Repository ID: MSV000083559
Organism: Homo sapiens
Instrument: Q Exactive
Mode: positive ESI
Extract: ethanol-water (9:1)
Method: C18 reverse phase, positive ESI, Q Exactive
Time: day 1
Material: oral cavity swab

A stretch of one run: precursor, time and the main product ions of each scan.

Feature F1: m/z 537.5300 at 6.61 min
| m/z | rel. int. |
|---|---|
| 64.9777 | 2 |
| 147.0141 | 2 |
| 281.2942 | 27 |
| 282.2778 | 100 |
| 283.2815 | 14 |
| 299.0590 | 2 |
| 299.3046 | 22 |
| 300.3091 | 3 |
| 448.6832 | 2 |
| 530.9027 | 2 |
| 537.5352 | 6 |

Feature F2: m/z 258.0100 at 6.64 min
| m/z | rel. int. |
|---|---|
| 80.9479 | 7 |
| 87.9770 | 100 |
| 90.9767 | 7 |
| 104.0083 | 77 |
| 105.0036 | 11 |
| 105.0111 | 2 |
| 107.0599 | 1 |
| 120.9872 | 2 |
| 124.0870 | 2 |
| 147.0143 | 16 |
| 148.0091 | 3 |
| 155.9645 | 3 |
| 190.0198 | 22 |
| 216.1255 | 1 |

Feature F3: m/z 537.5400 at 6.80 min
| m/z | rel. int. |
|---|---|
| 80.9480 | 3 |
| 90.9767 | 4 |
| 140.9331 | 3 |
| 233.0261 | 3 |
| 259.0067 | 2 |
| 281.2947 | 35 |
| 282.2780 | 100 |
| 283.2817 | 18 |
| 299.0621 | 4 |
| 299.3039 | 26 |
| 370.4451 | 3 |
| 381.0066 | 2 |

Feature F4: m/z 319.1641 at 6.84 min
| m/z | rel. int. |
|---|---|
| 64.9779 | 3 |
| 80.9480 | 12 |
| 82.9452 | 31 |
| 90.9765 | 11 |
| 150.8434 | 2 |
| 184.8888 | 17 |
| 252.8761 | 4 |
| 319.1660 | 100 |

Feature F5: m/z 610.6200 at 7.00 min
| m/z | rel. int. |
|---|---|
| 91.0575 | 11 |
| 239.0956 | 5 |
| 281.2945 | 34 |
| 282.2781 | 94 |
| 283.2831 | 12 |
| 299.3052 | 31 |
| 300.3088 | 5 |
| 309.3264 | 41 |
| 310.3091 | 100 |
| 311.3133 | 15 |
| 327.3368 | 26 |
| 355.0701 | 16 |
| 565.5671 | 30 |
| 566.5687 | 17 |

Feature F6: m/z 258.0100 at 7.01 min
| m/z | rel. int. |
|---|---|
| 62.9823 | 2 |
| 80.9480 | 19 |
| 87.9771 | 100 |
| 90.9767 | 8 |
| 104.0083 | 74 |
| 105.0037 | 11 |
| 120.9871 | 2 |
| 122.9825 | 2 |
| 124.0869 | 2 |
| 147.0140 | 17 |
| 148.0093 | 7 |
| 155.9647 | 2 |
| 190.0201 | 23 |
| 191.0157 | 1 |

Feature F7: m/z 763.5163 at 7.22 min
| m/z | rel. int. |
|---|---|
| 59.0608 | 35 |
| 60.0448 | 11 |
| 101.0710 | 100 |
| 102.0744 | 3 |

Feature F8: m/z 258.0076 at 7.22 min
| m/z | rel. int. |
|---|---|
| 80.9481 | 16 |
| 87.9771 | 100 |
| 90.9766 | 10 |
| 104.0083 | 68 |
| 105.0036 | 10 |
| 107.0603 | 1 |
| 120.9870 | 5 |
| 122.9827 | 1 |
| 124.0872 | 1 |
| 147.0139 | 17 |
| 148.0095 | 6 |
| 155.9646 | 2 |
| 189.0133 | 1 |
| 190.0201 | 26 |

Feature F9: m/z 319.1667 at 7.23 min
| m/z | rel. int. |
|---|---|
| 59.0608 | 2 |
| 62.9821 | 2 |
| 64.9778 | 4 |
| 78.9313 | 2 |
| 80.9481 | 2 |
| 82.9450 | 17 |
| 90.9770 | 2 |
| 153.0055 | 2 |
| 182.8952 | 2 |
| 184.8890 | 15 |
| 319.1659 | 100 |

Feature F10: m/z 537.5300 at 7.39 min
| m/z | rel. int. |
|---|---|
| 64.9777 | 6 |
| 90.9768 | 7 |
| 162.9965 | 3 |
| 165.1845 | 3 |
| 202.2298 | 3 |
| 248.3030 | 3 |
| 273.9796 | 3 |
| 281.2945 | 34 |
| 282.2783 | 100 |
| 283.2819 | 14 |
| 299.0603 | 4 |
| 299.3064 | 19 |
| 337.2264 | 3 |
| 488.6673 | 4 |

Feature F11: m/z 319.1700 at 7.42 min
| m/z | rel. int. |
|---|---|
| 64.9777 | 2 |
| 80.9479 | 6 |
| 82.9451 | 16 |
| 90.9766 | 6 |
| 182.8941 | 2 |
| 184.8891 | 21 |
| 319.1662 | 100 |

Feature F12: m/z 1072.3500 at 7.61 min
| m/z | rel. int. |
|---|---|
| 90.9766 | 10 |
| 91.0574 | 18 |
| 167.0554 | 38 |
| 221.0844 | 18 |
| 225.0436 | 50 |
| 226.0437 | 9 |
| 239.0950 | 100 |
| 240.0955 | 35 |
| 241.0934 | 12 |
| 299.0615 | 33 |
| 301.0569 | 12 |
| 304.9830 | 9 |
| 732.7828 | 9 |
| 818.4988 | 9 |
